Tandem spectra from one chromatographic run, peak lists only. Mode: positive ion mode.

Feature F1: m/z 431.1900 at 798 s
strong (>30%): 431.190 416.163 415.158
medium (5-30%): 417.162 401.142
weak (<5%): 418.163 402.145 400.133 399.128 392.102 388.133 385.109 375.124 374.117

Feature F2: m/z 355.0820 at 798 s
strong (>30%): 268.997 267.008 252.959 250.976 73.051
medium (5-30%): 313.341 268.010 251.978 222.945
weak (<5%): 285.019 270.984 269.994 254.957 254.933 253.965 224.924 178.974 74.054

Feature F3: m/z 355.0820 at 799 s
strong (>30%): 268.993 267.008 252.962 250.977 73.051
medium (5-30%): 313.340 268.009 254.940 253.958 251.976 223.944 222.943 207.003 178.970
weak (<5%): 270.995 270.006 88.026 74.051

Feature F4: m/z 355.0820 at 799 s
strong (>30%): 267.008 252.958 250.976 73.051
medium (5-30%): 313.341 268.987 268.009 254.951 253.959 252.980 251.977 222.943 178.974
weak (<5%): 270.980 269.993 269.012 116.057 74.053

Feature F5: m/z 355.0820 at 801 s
strong (>30%): 267.009 250.976 73.050
medium (5-30%): 269.013 268.993 268.008 253.957 252.975 252.955 251.974 223.942 222.943 207.002
weak (<5%): 313.340 270.989 155.126 88.026 74.053

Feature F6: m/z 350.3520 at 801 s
strong (>30%): 350.351 112.080 86.100
medium (5-30%): 334.224 312.338 196.175 154.129 140.112 113.083 84.084 69.073
weak (<5%): 168.142 128.113 109.106 100.080 97.068 87.108 79.059

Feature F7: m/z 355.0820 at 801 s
strong (>30%): 267.007 250.976 73.051
medium (5-30%): 313.340 270.979 269.993 268.991 268.013 267.993 254.935 253.957 252.983 252.974 252.957 251.976 222.945 178.970 74.052

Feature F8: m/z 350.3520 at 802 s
strong (>30%): 350.353 112.080 86.101
medium (5-30%): 334.226 312.335 196.179 168.146 154.129 140.111 87.104 84.085 69.074
weak (<5%): 335.229 313.342 155.132 107.086 102.095 93.074

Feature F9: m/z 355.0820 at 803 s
strong (>30%): 268.994 267.007 252.955 251.976 250.976 73.051
medium (5-30%): 288.339 270.982 269.987 268.006 254.941 253.952 223.941 222.948 222.932 178.976 116.057 88.027

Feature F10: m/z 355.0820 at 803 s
strong (>30%): 267.008 252.961 250.979 73.050
medium (5-30%): 268.991 268.012 254.930 251.973 224.947 224.124 223.942 222.942 207.003 166.992 160.047 116.060 88.026 74.054

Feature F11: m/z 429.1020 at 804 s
strong (>30%): 415.159 230.256 212.245 149.051 147.072 73.051
medium (5-30%): 416.169 401.145 341.030 326.991 324.996 231.258 213.248 207.039 148.074
weak (<5%): 150.051 134.081 74.053

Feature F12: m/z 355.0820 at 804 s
strong (>30%): 267.010 252.960 250.976 73.051
medium (5-30%): 324.994 269.008 268.990 268.012 254.943 252.986 251.977 224.924 222.947 199.977 116.054 88.025
weak (<5%): 130.084 74.050

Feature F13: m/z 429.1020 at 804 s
strong (>30%): 416.160 415.157 230.255 212.245 147.071 73.050
medium (5-30%): 401.137 342.029 341.026 326.986 326.000 324.997 231.262 207.039 149.073 149.051 148.070
weak (<5%): 417.171

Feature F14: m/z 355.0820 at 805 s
strong (>30%): 267.005 250.977 73.051
medium (5-30%): 268.987 268.004 254.937 253.959 252.973 252.963 252.950 251.981 222.941 166.992 165.984 143.078 116.056 88.025 79.055

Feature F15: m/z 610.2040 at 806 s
strong (>30%): 400.996 355.081 281.060 268.993 267.008 221.092 147.071
medium (5-30%): 402.993 401.995 356.081 326.976 283.056 282.061 268.008 265.028 222.093 149.051 73.051

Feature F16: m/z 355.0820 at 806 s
strong (>30%): 250.977 186.192
medium (5-30%): 269.001 268.009 267.007 252.953 251.977 248.993 187.195 165.983 116.109 116.057 102.095 88.082 73.049 72.087
weak (<5%): 199.974 88.024

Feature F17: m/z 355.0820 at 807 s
strong (>30%): 186.193 88.079
medium (5-30%): 267.006 250.975 187.194 186.230 166.992 116.111 116.056 102.096 100.082 88.027 73.051
weak (<5%): 268.010 214.220 85.054 74.065 71.055

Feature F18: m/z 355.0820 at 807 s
strong (>30%): 186.192 88.080
medium (5-30%): 250.977 187.196 116.114 102.096 74.067 73.051
weak (<5%): 267.011 251.973 222.945 186.228 168.991 116.057 109.106 95.089 93.074 88.023

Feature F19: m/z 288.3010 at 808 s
strong (>30%): 288.300 106.092 88.080 70.070
medium (5-30%): 270.300 270.281 250.978 248.993 246.070 244.271 226.269 205.028 178.967 102.096 85.104
weak (<5%): 149.083 89.082 71.072

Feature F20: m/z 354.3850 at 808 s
strong (>30%): 354.384 186.193
medium (5-30%): 187.197 102.096 88.080
weak (<5%): 256.271 250.977 166.992 116.111 103.099 95.090 86.104 85.106 83.089 74.065 73.051 71.090 71.052

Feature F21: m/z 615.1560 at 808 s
strong (>30%): 615.157
weak (<5%): 404.994 269.004 268.005 267.009 222.093 147.073 73.052

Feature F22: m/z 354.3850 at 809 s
strong (>30%): 354.385 186.192
medium (5-30%): 187.196 116.111 102.095 88.080
weak (<5%): 312.330 267.011 256.276 250.980 186.231 166.986 130.128 103.100 95.091 85.107 74.066 73.052

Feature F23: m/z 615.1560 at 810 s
strong (>30%): 615.156
weak (<5%): 613.352 283.066 271.004 270.008 269.012 265.140 225.088 223.094 181.011 73.050

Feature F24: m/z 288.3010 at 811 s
strong (>30%): 106.091 88.080 70.068
medium (5-30%): 270.298 250.976 244.265 132.987 107.093 102.094 89.083 85.106
weak (<5%): 270.282 248.997 226.266 224.238 151.129 149.096 89.091

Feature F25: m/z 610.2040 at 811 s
strong (>30%): 355.080 281.060 267.008 221.091 147.071
medium (5-30%): 401.994 400.997 356.079 326.977 283.055 282.062 268.994 268.009 265.030 222.093 207.041 149.050 73.051

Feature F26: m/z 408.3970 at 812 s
strong (>30%): 380.399 240.240
medium (5-30%): 408.396 381.403 254.257 241.244 230.256 212.244 212.208 86.065
weak (<5%): 256.237 255.259 231.257 213.249 213.212 114.061 95.089 72.048

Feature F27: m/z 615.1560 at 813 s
strong (>30%): 615.156
weak (<5%): 581.358 573.207 404.006 390.076 375.161 363.212 358.090 317.248 283.053 269.998 269.002 223.091 221.091 147.072 109.107 86.109

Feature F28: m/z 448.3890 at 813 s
strong (>30%): 406.120
medium (5-30%): 408.405 408.119 407.121 390.089 388.107 364.105 320.009 307.002 305.991 293.983 292.984 266.982 240.242 224.970 141.982
weak (<5%): 391.087 291.975

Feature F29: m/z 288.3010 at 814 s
strong (>30%): 288.298 106.090 88.080 70.068
medium (5-30%): 270.285 244.284 154.076 108.068 107.094 102.096 81.060 57.072
weak (<5%): 250.973 231.100 202.137 201.078 103.059 95.063

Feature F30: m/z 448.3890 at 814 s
strong (>30%): 406.120
medium (5-30%): 408.112 407.123 390.090 388.106 380.405 364.103 320.013 306.994 305.992 293.989 292.987 291.980 266.981 240.240 224.969 141.983
weak (<5%): 365.114
